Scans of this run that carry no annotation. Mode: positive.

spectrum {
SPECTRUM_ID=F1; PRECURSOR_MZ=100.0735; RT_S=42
88.0033; 11
100.0754; 100
}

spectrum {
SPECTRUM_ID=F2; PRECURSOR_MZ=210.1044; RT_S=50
77.0582; 19
87.0431; 61
89.0575; 27
103.0373; 79
103.0715; 11
133.0844; 15
163.0955; 100
164.1024; 11
191.0905; 13
195.1237; 26
}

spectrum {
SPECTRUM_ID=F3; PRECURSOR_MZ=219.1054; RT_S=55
98.0596; 11
103.0742; 12
144.1001; 10
184.0757; 11
184.0932; 11
196.8893; 19
213.0011; 10
214.9521; 7
217.1056; 100
219.1078; 96
}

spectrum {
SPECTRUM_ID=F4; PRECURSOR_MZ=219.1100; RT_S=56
90.0487; 16
119.0353; 8
142.0118; 13
168.9239; 9
184.9337; 11
186.9368; 11
192.0650; 8
194.9722; 10
200.9270; 13
217.1048; 100
}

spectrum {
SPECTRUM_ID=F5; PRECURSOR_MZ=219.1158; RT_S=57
103.0713; 16
146.0625; 21
149.0144; 23
178.9477; 20
191.0085; 35
193.9448; 18
199.9473; 22
200.0900; 16
203.1707; 11
217.1012; 100
}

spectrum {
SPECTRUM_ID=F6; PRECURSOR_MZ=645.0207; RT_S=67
83.0210; 52
298.9550; 48
319.0269; 65
372.8740; 63
381.9683; 59
478.2232; 87
523.0083; 100
615.7004; 78
625.3843; 57
645.0184; 93
}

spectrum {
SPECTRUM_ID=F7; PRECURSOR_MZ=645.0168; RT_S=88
274.8117; 72
362.8838; 72
466.3274; 100
483.9797; 75
506.8022; 69
567.0399; 72
609.2026; 72
614.7580; 72
622.0338; 72
629.0251; 81
}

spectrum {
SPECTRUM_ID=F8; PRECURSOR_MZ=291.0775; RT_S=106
91.0494; 9
92.0155; 8
114.0519; 9
174.0783; 12
221.0639; 9
222.0107; 9
250.1058; 9
289.0168; 10
289.0920; 100
291.0803; 55
}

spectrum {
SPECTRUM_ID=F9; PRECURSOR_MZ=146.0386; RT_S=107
104.0071; 11
120.0295; 17
121.9623; 10
122.0185; 15
124.0112; 12
125.0455; 19
126.0427; 99
133.0329; 18
146.0400; 100
}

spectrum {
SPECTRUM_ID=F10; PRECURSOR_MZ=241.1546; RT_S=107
89.0578; 100
90.0613; 20
133.0842; 39
134.0881; 47
151.1043; 10
177.1101; 15
178.1140; 21
193.0056; 9
239.1488; 9
241.1527; 11
}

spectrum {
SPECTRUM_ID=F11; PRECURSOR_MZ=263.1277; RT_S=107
91.0545; 2
110.0599; 1
114.0551; 2
176.0636; 2
216.9621; 1
228.8989; 2
244.9199; 1
245.0538; 2
254.7313; 2
261.1299; 100
}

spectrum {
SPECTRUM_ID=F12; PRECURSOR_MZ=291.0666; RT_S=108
129.0998; 8
171.0182; 10
195.0558; 13
203.0627; 10
222.0773; 14
230.0558; 9
231.0763; 8
239.0802; 18
265.0948; 17
289.0861; 100
}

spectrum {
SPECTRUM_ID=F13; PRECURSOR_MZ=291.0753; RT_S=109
88.9914; 7
133.0129; 7
177.0453; 21
193.0667; 6
231.0806; 10
250.0552; 7
251.0781; 9
265.0929; 7
289.0878; 87
291.0783; 100
}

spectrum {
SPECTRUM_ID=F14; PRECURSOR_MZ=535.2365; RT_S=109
188.1423; 8
190.8483; 10
210.9508; 8
261.1342; 34
262.1422; 8
297.0908; 100
298.0938; 15
440.5108; 8
445.8740; 8
473.2536; 9
}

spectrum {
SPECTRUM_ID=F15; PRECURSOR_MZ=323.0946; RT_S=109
163.0230; 14
168.8530; 9
207.0534; 24
225.0620; 9
233.0708; 13
251.0833; 25
264.0360; 7
277.0945; 100
278.0999; 24
295.1019; 9
}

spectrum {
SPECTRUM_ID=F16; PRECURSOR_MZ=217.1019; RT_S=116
84.9570; 6
125.9839; 6
166.0580; 9
167.0323; 17
193.0055; 19
194.1114; 6
194.9406; 6
195.9692; 7
214.0263; 8
217.1048; 100
}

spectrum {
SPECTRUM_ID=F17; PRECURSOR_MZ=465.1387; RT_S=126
105.0718; 6
125.9349; 6
147.1205; 9
205.0402; 5
257.8402; 5
283.1771; 8
421.0173; 7
435.8755; 7
443.0758; 6
465.1370; 100
}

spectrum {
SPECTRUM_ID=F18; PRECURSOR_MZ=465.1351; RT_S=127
177.0470; 3
179.0831; 3
186.8898; 4
193.0453; 6
232.0523; 4
276.0479; 4
302.1391; 4
302.9816; 3
369.0436; 4
465.1373; 100
}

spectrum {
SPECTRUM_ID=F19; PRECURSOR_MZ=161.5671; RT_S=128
100.9884; 14
101.0013; 12
117.0381; 15
126.0415; 55
139.0514; 100
139.1555; 13
139.9850; 13
145.0156; 30
147.9325; 12
148.0581; 59
}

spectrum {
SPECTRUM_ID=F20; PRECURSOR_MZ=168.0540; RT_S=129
100.9897; 7
114.9701; 3
126.0408; 6
139.0508; 15
144.0000; 5
146.1556; 3
147.0353; 3
148.0574; 22
163.0287; 4
168.0547; 100
}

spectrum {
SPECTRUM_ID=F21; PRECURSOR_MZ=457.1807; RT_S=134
139.1134; 11
331.1837; 19
393.2068; 12
396.8007; 11
411.1333; 10
414.0305; 12
429.1431; 10
439.1767; 18
455.1593; 17
457.1826; 100
}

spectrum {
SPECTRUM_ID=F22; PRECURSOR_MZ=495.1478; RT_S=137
239.0844; 4
297.1015; 3
302.1762; 3
375.1930; 4
459.3055; 4
471.5680; 4
485.7986; 4
491.1002; 3
493.1678; 4
495.1467; 100
}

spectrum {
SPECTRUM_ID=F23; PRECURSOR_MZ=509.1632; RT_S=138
129.0700; 9
162.0424; 10
244.1271; 10
249.0471; 9
275.0507; 11
352.1830; 10
447.2608; 9
478.1508; 9
483.1953; 9
509.1658; 100
}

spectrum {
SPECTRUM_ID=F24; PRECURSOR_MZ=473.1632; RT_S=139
160.0513; 9
166.0898; 9
202.0817; 9
236.1385; 9
352.3899; 9
393.1019; 9
393.2097; 100
395.2449; 12
431.8686; 11
471.1958; 15
}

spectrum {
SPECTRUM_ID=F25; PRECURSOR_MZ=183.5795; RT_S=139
100.9929; 10
113.9631; 17
126.0452; 35
139.0533; 17
145.0158; 14
148.0569; 25
159.9690; 7
161.0644; 100
163.0282; 21
181.0390; 12
}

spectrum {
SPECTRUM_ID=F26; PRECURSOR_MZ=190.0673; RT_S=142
115.0497; 3
126.0455; 3
131.1042; 2
139.0522; 7
146.0404; 2
148.0513; 4
161.0633; 29
163.0258; 6
168.0121; 3
190.0675; 100
}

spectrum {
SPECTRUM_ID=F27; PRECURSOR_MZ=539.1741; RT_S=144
239.0790; 7
248.9681; 7
291.0659; 6
309.9668; 6
369.2164; 5
419.2240; 34
421.2309; 8
439.2337; 6
525.3206; 6
539.1707; 100
}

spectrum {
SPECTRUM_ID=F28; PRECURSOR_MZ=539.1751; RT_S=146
109.0035; 11
125.0012; 6
128.8528; 8
384.8919; 6
419.2276; 19
420.2366; 5
437.2404; 8
523.2559; 29
524.2596; 5
539.1778; 100
}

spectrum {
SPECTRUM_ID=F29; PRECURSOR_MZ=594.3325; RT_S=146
89.0603; 48
133.0835; 24
200.0750; 16
371.2242; 25
415.2578; 95
416.2548; 37
483.0698; 20
581.2603; 39
591.2367; 18
594.3364; 100
}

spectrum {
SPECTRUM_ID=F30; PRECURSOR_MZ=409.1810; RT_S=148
277.0943; 1
349.1814; 14
350.1764; 1
365.1476; 1
407.1884; 100
409.1826; 75
}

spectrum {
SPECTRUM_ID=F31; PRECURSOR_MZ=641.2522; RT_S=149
89.0593; 18
133.0849; 19
156.0114; 12
177.1116; 10
221.1365; 2
271.0313; 14
327.1996; 3
371.2277; 100
372.2305; 15
373.2339; 3
}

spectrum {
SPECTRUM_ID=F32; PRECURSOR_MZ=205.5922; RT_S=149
101.0690; 6
117.0405; 8
139.0518; 16
145.0187; 12
161.0636; 57
163.0267; 27
181.0391; 12
183.0773; 100
184.0783; 6
189.0418; 10
}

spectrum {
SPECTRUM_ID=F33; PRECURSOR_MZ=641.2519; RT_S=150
89.0573; 8
133.0858; 24
134.0897; 2
156.0111; 9
177.1126; 9
271.0319; 9
327.2021; 3
371.2277; 100
372.2330; 19
373.2401; 2
}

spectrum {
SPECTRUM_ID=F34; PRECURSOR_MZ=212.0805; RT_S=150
100.9893; 3
126.0458; 4
139.0488; 5
161.0644; 17
168.0535; 5
174.0737; 3
177.0467; 3
183.0763; 21
207.0524; 4
212.0817; 100
}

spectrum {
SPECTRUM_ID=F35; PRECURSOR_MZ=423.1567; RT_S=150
305.1555; 3
306.1609; 1
363.1628; 18
364.1636; 3
421.1678; 100
423.1624; 15
}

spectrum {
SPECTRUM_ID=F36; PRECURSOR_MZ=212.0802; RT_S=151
89.0576; 3
126.0425; 5
139.0509; 9
146.0397; 4
148.0621; 7
161.0640; 27
168.0587; 4
183.0397; 4
183.0798; 26
212.0813; 100
}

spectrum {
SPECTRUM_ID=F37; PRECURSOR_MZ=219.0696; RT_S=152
136.9285; 5
139.0513; 6
146.0381; 3
146.1912; 4
159.0652; 4
161.0641; 16
168.0535; 27
183.0762; 3
190.0675; 26
219.0701; 100
}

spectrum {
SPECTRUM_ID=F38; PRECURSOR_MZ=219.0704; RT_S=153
148.0535; 6
155.0427; 7
158.9973; 6
161.0674; 15
165.0907; 6
168.0545; 6
183.0761; 7
190.0641; 9
192.0604; 10
219.0713; 100
}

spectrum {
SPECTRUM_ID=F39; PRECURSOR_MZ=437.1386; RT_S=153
179.9273; 8
203.0526; 11
251.0787; 16
311.1252; 8
325.0104; 8
349.1962; 10
363.1533; 8
379.1261; 9
435.2200; 21
437.1351; 100
}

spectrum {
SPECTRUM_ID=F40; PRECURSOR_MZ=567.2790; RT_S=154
153.0299; 19
303.1229; 15
353.2078; 15
389.9937; 14
415.2618; 16
549.2638; 89
550.2715; 34
564.3224; 22
565.3256; 22
567.2761; 100
}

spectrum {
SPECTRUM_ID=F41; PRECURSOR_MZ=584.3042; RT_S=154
109.0028; 17
135.0175; 11
177.1113; 15
241.0838; 12
285.1060; 12
331.9353; 11
350.0546; 14
454.9775; 15
567.2803; 100
568.2820; 49
}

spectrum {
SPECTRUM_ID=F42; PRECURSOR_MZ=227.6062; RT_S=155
89.0601; 5
139.0531; 7
145.0180; 10
161.0656; 28
163.0264; 13
181.0351; 10
183.0786; 37
189.0425; 15
205.0918; 100
207.0541; 47
}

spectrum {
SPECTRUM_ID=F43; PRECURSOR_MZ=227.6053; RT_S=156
126.0431; 10
139.0512; 18
145.0156; 20
152.0568; 8
161.0637; 63
163.0289; 28
183.0779; 66
189.0434; 24
205.0912; 100
207.0562; 38
}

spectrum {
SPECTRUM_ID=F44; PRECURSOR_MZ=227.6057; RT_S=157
112.9965; 11
139.0501; 13
161.0652; 57
163.0279; 16
183.0779; 80
189.0454; 23
196.0835; 11
205.0919; 100
207.0534; 74
225.0607; 13
}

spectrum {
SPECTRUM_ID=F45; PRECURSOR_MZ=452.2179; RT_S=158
393.2101; 53
394.2124; 8
395.2148; 2
452.2179; 100
}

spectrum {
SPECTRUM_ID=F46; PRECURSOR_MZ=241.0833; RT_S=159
139.0521; 5
148.0540; 5
161.0648; 12
168.0533; 15
190.0650; 19
203.0747; 12
207.0620; 4
212.0797; 14
218.0799; 7
241.0834; 100
}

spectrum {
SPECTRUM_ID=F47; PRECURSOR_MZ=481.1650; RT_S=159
133.0753; 4
145.0168; 5
247.0836; 3
265.0983; 4
277.0945; 6
349.1352; 4
423.1714; 7
460.2538; 3
479.2434; 29
481.1665; 100
}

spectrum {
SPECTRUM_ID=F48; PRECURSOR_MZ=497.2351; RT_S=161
131.0837; 1
233.0665; 1
248.1250; 1
297.1464; 1
335.0134; 1
348.9980; 1
494.2520; 1
495.2213; 1
495.2528; 2
497.2352; 100
}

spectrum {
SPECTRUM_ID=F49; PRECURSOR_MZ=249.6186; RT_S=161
145.0198; 13
161.0639; 41
163.0283; 31
181.0371; 19
183.0768; 30
189.0416; 18
205.0921; 60
207.0522; 42
227.1044; 100
233.0686; 33
}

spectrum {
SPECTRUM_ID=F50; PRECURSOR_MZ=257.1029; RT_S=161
89.0574; 24
138.0304; 28
147.0371; 53
160.0446; 53
182.0584; 41
204.0726; 49
205.0146; 23
235.0915; 51
249.0407; 21
257.1043; 100
}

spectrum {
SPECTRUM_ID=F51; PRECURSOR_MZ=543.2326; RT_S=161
207.0486; 8
233.0688; 7
251.0797; 7
277.0961; 15
409.1743; 6
497.2270; 100
498.2308; 29
499.2315; 8
541.2871; 8
543.2361; 7
}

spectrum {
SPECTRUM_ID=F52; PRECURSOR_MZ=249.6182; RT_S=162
139.0511; 19
161.0646; 38
163.0262; 18
181.0367; 19
183.0782; 38
189.0419; 19
205.0916; 30
207.0542; 48
227.1043; 100
233.0676; 33
}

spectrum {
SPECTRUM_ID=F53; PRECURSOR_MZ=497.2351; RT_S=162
437.2378; 11
438.2402; 2
495.2411; 100
497.2365; 32
}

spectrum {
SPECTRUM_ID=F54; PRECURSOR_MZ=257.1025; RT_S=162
145.0168; 32
146.0397; 48
147.0356; 93
159.0484; 37
182.0594; 33
204.0760; 35
205.0166; 50
205.0808; 32
249.0399; 32
257.1016; 100
}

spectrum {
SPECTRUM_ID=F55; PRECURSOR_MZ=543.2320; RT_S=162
207.0527; 8
233.0711; 7
251.0770; 10
277.0956; 11
497.2256; 100
498.2285; 18
499.2369; 6
523.2767; 7
541.2175; 6
541.2808; 11
}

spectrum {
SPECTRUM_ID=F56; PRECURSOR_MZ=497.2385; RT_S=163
437.2358; 10
438.2393; 1
495.2404; 100
497.2401; 8
}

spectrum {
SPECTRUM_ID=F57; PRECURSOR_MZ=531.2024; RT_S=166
279.1155; 6
473.1972; 15
474.2024; 3
487.2300; 4
527.2980; 11
528.1874; 4
528.2947; 100
529.1841; 5
529.2952; 31
531.2015; 56
}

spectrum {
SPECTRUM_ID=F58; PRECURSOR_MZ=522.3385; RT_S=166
89.0589; 57
133.0852; 56
177.1116; 25
221.1378; 8
265.1642; 4
503.3068; 100
504.3100; 24
505.3116; 5
520.3334; 94
522.3383; 6
}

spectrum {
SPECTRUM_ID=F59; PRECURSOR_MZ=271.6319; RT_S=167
161.0636; 22
163.0265; 22
183.0778; 21
189.0435; 17
205.0912; 27
207.0541; 56
227.1046; 54
233.0724; 28
249.1177; 100
251.0798; 47
}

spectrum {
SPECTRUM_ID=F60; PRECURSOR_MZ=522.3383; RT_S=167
89.0589; 43
133.0853; 47
177.1114; 23
221.1371; 8
265.1640; 5
503.3061; 100
504.3090; 22
505.3118; 5
520.3325; 93
522.3381; 6
}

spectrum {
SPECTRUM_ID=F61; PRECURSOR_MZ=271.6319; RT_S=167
145.0168; 19
161.0630; 22
163.0273; 16
174.0695; 17
183.0779; 27
207.0534; 48
227.1048; 26
233.0689; 35
249.1177; 100
251.0805; 46
}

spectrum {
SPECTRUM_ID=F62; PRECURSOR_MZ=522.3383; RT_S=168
89.0588; 42
133.0852; 45
177.1116; 22
221.1380; 7
265.1633; 4
503.3063; 100
504.3100; 22
505.3112; 5
520.3332; 92
522.3373; 5
}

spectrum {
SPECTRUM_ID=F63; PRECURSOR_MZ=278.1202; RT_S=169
151.0272; 5
155.0457; 9
159.0484; 6
161.0671; 8
168.0530; 13
183.0762; 7
205.0920; 10
249.1152; 6
251.0834; 8
278.1196; 100
}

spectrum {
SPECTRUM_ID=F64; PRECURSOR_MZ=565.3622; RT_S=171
87.0438; 3
89.0589; 36
133.0852; 42
177.1116; 19
221.1381; 7
265.1638; 4
547.3326; 100
548.3351; 24
549.3395; 6
565.3619; 43
}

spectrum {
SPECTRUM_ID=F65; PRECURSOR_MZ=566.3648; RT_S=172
89.0589; 30
133.0853; 33
177.1115; 15
221.1380; 5
265.1639; 3
547.3323; 70
548.3357; 18
549.3377; 4
564.3591; 100
566.3646; 7
}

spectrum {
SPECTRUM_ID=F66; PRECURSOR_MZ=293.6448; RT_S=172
161.0651; 29
183.0786; 35
189.0434; 42
196.0837; 27
207.0533; 58
233.0696; 39
249.1167; 31
251.0783; 64
271.1298; 100
277.0945; 46
}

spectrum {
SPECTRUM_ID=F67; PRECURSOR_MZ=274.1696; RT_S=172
80.0535; 20
87.0434; 8
89.0583; 100
102.0668; 14
111.0713; 14
133.0843; 59
155.0993; 13
164.1015; 13
177.1111; 26
199.1297; 11
}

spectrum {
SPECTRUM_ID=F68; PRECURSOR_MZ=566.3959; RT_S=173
87.0431; 3
89.0591; 34
133.0852; 37
177.1115; 15
221.1382; 5
265.1638; 3
547.3325; 68
548.3358; 16
549.3389; 4
564.3591; 100
}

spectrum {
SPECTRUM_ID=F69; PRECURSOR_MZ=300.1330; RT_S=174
146.0421; 14
168.0563; 10
181.0660; 12
183.0799; 7
203.0739; 11
205.0910; 13
249.1219; 7
251.0816; 6
271.1375; 8
300.1349; 100
}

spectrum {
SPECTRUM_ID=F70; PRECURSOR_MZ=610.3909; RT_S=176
87.0431; 3
89.0589; 31
133.0852; 30
177.1115; 12
221.1376; 3
591.3593; 47
592.3619; 12
593.3646; 3
608.3854; 100
610.3910; 6
}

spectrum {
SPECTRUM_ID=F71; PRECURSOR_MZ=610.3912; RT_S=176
87.0435; 3
89.0589; 24
133.0854; 28
177.1117; 12
221.1377; 4
591.3594; 50
592.3630; 15
593.3641; 3
608.3862; 100
610.3920; 8
}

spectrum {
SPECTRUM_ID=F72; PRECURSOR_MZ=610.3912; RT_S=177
89.0589; 24
133.0853; 26
177.1117; 12
221.1376; 4
309.1903; 2
591.3591; 50
592.3621; 14
593.3651; 3
608.3859; 100
610.3915; 7
}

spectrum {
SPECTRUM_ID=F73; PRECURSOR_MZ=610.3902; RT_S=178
87.0426; 2
89.0588; 24
133.0851; 27
177.1115; 11
221.1382; 3
591.3589; 43
592.3620; 12
593.3631; 3
608.3848; 100
610.3895; 7
}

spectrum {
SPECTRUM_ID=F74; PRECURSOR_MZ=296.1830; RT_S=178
80.0528; 11
89.0592; 100
102.0672; 24
124.0807; 22
133.0847; 87
134.0897; 10
146.0923; 14
155.1013; 9
177.1103; 45
221.1320; 12
}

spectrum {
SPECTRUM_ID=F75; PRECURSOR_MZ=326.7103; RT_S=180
80.0546; 11
89.0587; 100
133.0852; 82
144.0782; 9
146.0927; 10
155.0991; 20
177.1107; 50
199.1248; 16
221.1399; 16
318.1958; 13
}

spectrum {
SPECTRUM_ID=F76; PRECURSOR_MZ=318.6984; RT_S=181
80.0539; 19
89.0588; 100
102.0669; 26
124.0805; 24
133.0854; 93
146.0939; 15
155.0990; 23
177.1118; 44
199.1274; 8
221.1383; 9
}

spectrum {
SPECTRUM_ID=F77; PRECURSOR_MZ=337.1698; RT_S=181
89.0588; 16
133.0850; 9
144.0765; 9
166.0895; 11
177.1116; 8
188.1033; 7
233.0688; 5
315.1571; 8
329.1862; 6
337.1693; 100
}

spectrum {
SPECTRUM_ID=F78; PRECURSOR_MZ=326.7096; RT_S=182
87.0421; 11
89.0586; 82
102.0675; 17
124.0801; 16
133.0857; 100
144.0769; 13
146.0897; 10
155.0992; 28
177.1104; 43
221.1371; 20
}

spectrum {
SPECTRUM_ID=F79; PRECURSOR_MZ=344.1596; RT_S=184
89.0583; 15
147.0432; 9
151.0682; 11
166.0835; 10
168.0560; 18
177.1075; 9
227.1008; 9
279.1457; 8
327.1957; 10
344.1580; 100
}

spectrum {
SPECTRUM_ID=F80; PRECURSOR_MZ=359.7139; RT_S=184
89.0592; 100
133.0849; 74
144.0766; 37
166.0898; 55
177.1118; 35
188.1036; 34
210.1160; 20
232.1292; 16
340.7091; 16
351.2003; 42
}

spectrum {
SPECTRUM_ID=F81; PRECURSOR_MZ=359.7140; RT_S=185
89.0590; 100
133.0849; 78
144.0777; 38
166.0896; 41
177.1118; 35
188.1027; 44
210.1160; 20
221.1395; 15
232.1286; 15
351.2009; 47
}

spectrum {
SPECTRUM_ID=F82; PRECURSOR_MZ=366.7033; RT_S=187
89.0586; 100
103.0377; 85
133.0844; 100
144.0763; 36
151.0678; 46
166.0887; 60
173.0782; 85
177.1118; 38
188.1033; 60
254.1429; 36
}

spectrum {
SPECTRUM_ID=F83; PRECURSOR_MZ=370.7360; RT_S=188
89.0587; 100
102.0672; 12
124.0802; 12
133.0850; 100
155.0990; 30
177.1119; 73
199.1251; 27
221.1381; 32
243.1514; 11
362.2229; 23
}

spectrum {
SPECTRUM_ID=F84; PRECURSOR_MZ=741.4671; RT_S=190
87.0425; 11
89.0587; 54
131.0687; 5
133.0853; 70
134.0877; 7
177.1120; 29
723.4383; 58
724.4420; 19
725.4342; 5
741.4673; 100
}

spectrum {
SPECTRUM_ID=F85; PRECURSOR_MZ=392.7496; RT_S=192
89.0589; 98
102.0670; 12
124.0804; 11
133.0854; 100
155.0984; 29
177.1114; 64
199.1259; 31
221.1389; 27
243.1500; 11
384.2360; 16
}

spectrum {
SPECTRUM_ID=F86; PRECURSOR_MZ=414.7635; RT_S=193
89.0588; 98
102.0665; 15
124.0813; 12
133.0854; 100
155.0982; 23
177.1120; 76
199.1259; 24
221.1385; 28
406.2523; 16
413.2071; 16
}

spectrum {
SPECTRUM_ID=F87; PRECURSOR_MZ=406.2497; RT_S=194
80.0533; 17
87.0423; 12
89.0585; 92
102.0672; 20
124.0803; 23
133.0852; 100
155.0990; 25
177.1119; 57
199.1253; 12
221.1380; 21
}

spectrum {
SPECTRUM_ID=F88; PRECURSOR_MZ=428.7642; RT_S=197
80.0543; 20
89.0592; 96
102.0676; 22
124.0817; 22
133.0849; 100
146.0930; 13
155.0984; 39
177.1115; 77
199.1254; 24
221.1403; 22
}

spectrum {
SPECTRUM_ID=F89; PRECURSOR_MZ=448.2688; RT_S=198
89.0596; 99
133.0858; 100
166.0887; 27
177.1108; 57
188.1019; 37
210.1161; 25
254.1433; 20
428.7643; 24
439.2531; 65
439.7559; 27
}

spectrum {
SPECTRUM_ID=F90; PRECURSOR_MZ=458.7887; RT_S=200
80.0546; 9
89.0582; 78
133.0853; 100
155.0983; 18
177.1105; 56
199.1242; 19
221.1372; 29
243.1532; 21
450.2747; 15
457.2322; 13
}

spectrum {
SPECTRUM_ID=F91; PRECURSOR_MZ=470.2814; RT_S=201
89.0589; 81
133.0851; 100
166.0901; 27
177.1110; 47
188.1035; 22
210.1163; 16
221.1384; 28
459.2914; 18
461.2672; 46
461.7681; 20
}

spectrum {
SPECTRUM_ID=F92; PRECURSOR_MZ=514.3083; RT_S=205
89.0584; 72
133.0848; 100
166.0897; 22
177.1118; 51
188.1051; 25
221.1375; 31
502.8141; 33
503.3172; 19
505.2902; 46
505.7943; 26
}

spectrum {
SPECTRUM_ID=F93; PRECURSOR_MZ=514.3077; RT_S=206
89.0587; 65
133.0853; 100
177.1119; 54
188.1023; 30
210.1150; 20
232.1315; 24
502.8152; 25
503.3155; 25
505.2950; 35
505.7960; 22
}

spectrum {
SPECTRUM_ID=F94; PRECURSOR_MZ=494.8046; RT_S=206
87.0424; 11
89.0592; 100
102.0664; 11
133.0853; 72
146.0950; 14
155.0998; 10
177.1129; 56
199.1283; 10
221.1357; 32
487.7861; 10
}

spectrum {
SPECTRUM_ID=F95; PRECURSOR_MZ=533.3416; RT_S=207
89.0584; 66
133.0846; 100
177.1112; 54
221.1393; 27
516.3174; 31
524.8294; 87
525.3317; 51
525.8282; 20
527.3064; 44
533.3413; 21
}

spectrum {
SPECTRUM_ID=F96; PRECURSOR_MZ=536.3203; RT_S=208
87.0425; 14
89.0590; 76
133.0856; 100
177.1119; 51
199.1255; 17
221.1367; 32
524.8344; 18
527.3063; 19
527.8110; 23
536.3207; 14
}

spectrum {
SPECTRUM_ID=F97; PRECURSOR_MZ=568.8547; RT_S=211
89.0587; 100
133.0851; 82
175.0951; 10
177.1096; 50
199.1248; 12
221.1372; 34
560.3417; 10
560.8403; 10
567.2993; 18
568.8563; 19
}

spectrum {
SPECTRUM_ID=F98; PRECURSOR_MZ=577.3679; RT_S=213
89.0584; 53
102.0685; 13
133.0851; 100
177.1133; 35
221.1361; 24
568.8607; 39
569.3582; 32
569.8604; 15
571.3315; 21
577.3707; 28
}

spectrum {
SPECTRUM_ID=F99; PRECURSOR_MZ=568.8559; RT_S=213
87.0427; 36
89.0582; 64
102.0668; 15
103.0401; 21
124.0785; 16
133.0849; 100
155.0973; 22
177.1118; 37
199.1254; 41
221.1360; 28
}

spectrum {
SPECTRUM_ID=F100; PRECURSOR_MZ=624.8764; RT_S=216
89.0583; 11
133.0850; 21
177.1114; 9
612.8802; 7
613.3831; 9
615.3581; 8
621.3978; 7
621.8992; 10
622.0295; 100
623.0326; 17
}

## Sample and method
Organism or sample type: Homo sapiens
MS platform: maXis
Study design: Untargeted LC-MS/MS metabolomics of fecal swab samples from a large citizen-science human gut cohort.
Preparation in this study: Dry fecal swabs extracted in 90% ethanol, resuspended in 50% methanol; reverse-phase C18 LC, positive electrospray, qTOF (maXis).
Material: feces
Clinical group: unhealthy (not otherwise specified)
Extract: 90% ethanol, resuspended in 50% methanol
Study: AmericanGut3K dataset
Accession: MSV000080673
